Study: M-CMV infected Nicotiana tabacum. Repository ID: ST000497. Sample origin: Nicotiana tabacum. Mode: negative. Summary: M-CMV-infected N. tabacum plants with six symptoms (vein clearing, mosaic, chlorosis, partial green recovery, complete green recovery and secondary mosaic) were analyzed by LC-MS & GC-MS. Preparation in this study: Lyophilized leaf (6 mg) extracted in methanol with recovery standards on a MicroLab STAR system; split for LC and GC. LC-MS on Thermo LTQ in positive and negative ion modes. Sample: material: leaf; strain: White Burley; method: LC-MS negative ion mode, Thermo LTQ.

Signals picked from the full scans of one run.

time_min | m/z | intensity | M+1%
5.23 | 319.4 | 8.7e3 | -
5.23 | 596.5 | 8.1e3 | 48
5.24 | 818.3 | 4.2e4 | -
5.24 | 593.2 | 2.0e4 | 36
5.24 | 222.4 | 9.7e3 | 20
5.24 | 270.4 | 5.7e3 | -
5.24 | 621.2 | 2.3e5 | 28
5.24 | 937.2 | 1.8e4 | 60
5.24 | 667.3 | 8.4e3 | -
5.25 | 315.3 | 1.9e5 | 23
5.25 | 199.2 | 6.0e4 | 15
5.25 | 699.2 | 2.1e4 | 35
5.25 | 92.2 | 1.2e4 | -
5.27 | 295.4 | 1.8e5 | 21
5.27 | 816.7 | 1.3e4 | -
5.27 | 297.4 | 1.0e5 | -
5.27 | 385.3 | 2.1e4 | 21
5.27 | 831.1 | 6.1e3 | -
5.27 | 355.3 | 5.8e3 | -
5.28 | 277.3 | 5.8e4 | 20
5.28 | 579.1 | 1.4e4 | 30
5.28 | 249.3 | 1.2e4 | -
5.28 | 339.2 | 8.3e3 | 18
5.29 | 593.1 | 2.1e4 | 40
5.29 | 307.3 | 7.8e3 | 35
5.30 | 265.3 | 2.0e5 | 14
5.30 | 299.4 | 3.1e4 | -
5.30 | 901.0 | 2.4e4 | 53
5.30 | 663.2 | 2.1e4 | 41
5.30 | 358.9 | 1.5e4 | -
5.30 | 928.8 | 1.1e4 | 44
5.30 | 349.2 | 6.4e3 | -
5.30 | 321.3 | 2.0e4 | 19
5.31 | 635.1 | 5.2e5 | 27
5.31 | 551.3 | 2.4e4 | 25
5.31 | 681.0 | 1.1e4 | 70
5.31 | 627.6 | 7.7e3 | 57
5.31 | 398.6 | 6.5e3 | -
5.32 | 832.1 | 5.1e4 | -
5.32 | 238.5 | 1.4e4 | -
5.32 | 243.3 | 6.1e3 | -
5.32 | 291.4 | 5.6e3 | -
5.33 | 213.3 | 8.1e5 | 14
5.34 | 317.4 | 4.0e4 | 34
5.34 | 93.0 | 3.2e4 | -
5.34 | 293.4 | 2.4e4 | 25
5.34 | 881.2 | 1.9e4 | -
5.34 | 271.4 | 6.5e3 | -
5.34 | 299.3 | 4.0e5 | 21
5.34 | 621.1 | 5.9e3 | 27
5.35 | 297.4 | 9.0e4 | 34
5.35 | 593.2 | 5.0e4 | 26
5.35 | 577.4 | 1.2e4 | -
5.36 | 309.4 | 4.4e4 | -
5.36 | 677.1 | 3.6e4 | 31
5.36 | 817.6 | 1.7e4 | -
5.36 | 375.1 | 7.1e3 | -
5.36 | 988.9 | 6.9e3 | -
5.36 | 613.5 | 5.9e3 | 47
5.36 | 311.3 | 1.5e5 | 20
5.36 | 372.9 | 3.8e4 | -
5.36 | 627.5 | 1.1e4 | 34
5.37 | 269.3 | 2.2e4 | 18
5.37 | 315.3 | 9.6e3 | -
5.37 | 235.3 | 7.2e3 | -
5.38 | 641.5 | 3.2e4 | 38
5.38 | 321.4 | 1.6e4 | -
5.38 | 431.3 | 1.6e4 | 22
5.38 | 855.6 | 1.2e4 | -
5.38 | 421.3 | 1.0e4 | 42
5.38 | 481.5 | 6.4e3 | -
5.38 | 320.6 | 6.0e3 | -
5.39 | 254.5 | 5.4e6 | 15
5.39 | 253.7 | 1.6e6 | -
5.39 | 509.4 | 2.4e5 | 27
5.39 | 252.7 | 2.3e5 | -
5.39 | 507.5 | 3.5e4 | -
5.39 | 353.3 | 3.0e4 | 15
5.39 | 300.3 | 2.7e4 | -
5.39 | 647.5 | 9.8e3 | -
5.39 | 854.3 | 8.1e3 | -
5.39 | 600.4 | 6.7e3 | -
5.39 | 352.4 | 6.4e3 | -
5.39 | 505.4 | 4.7e4 | 35
5.40 | 227.2 | 1.1e5 | 15
5.40 | 655.6 | 6.1e4 | 48
5.40 | 653.5 | 1.7e4 | 65
5.40 | 856.1 | 1.1e4 | -
5.41 | 277.3 | 1.7e5 | 22
5.41 | 397.3 | 1.9e4 | 23
5.41 | 868.2 | 1.8e4 | -
5.41 | 635.1 | 1.8e4 | -
5.41 | 295.4 | 1.6e4 | 24
5.41 | 841.9 | 1.5e4 | -
5.41 | 881.6 | 6.1e3 | -
5.42 | 669.6 | 6.5e4 | 45
5.42 | 595.5 | 2.3e4 | 35
5.42 | 221.2 | 1.2e4 | 19
5.42 | 520.3 | 1.2e4 | 34
5.42 | 441.4 | 1.0e4 | 32
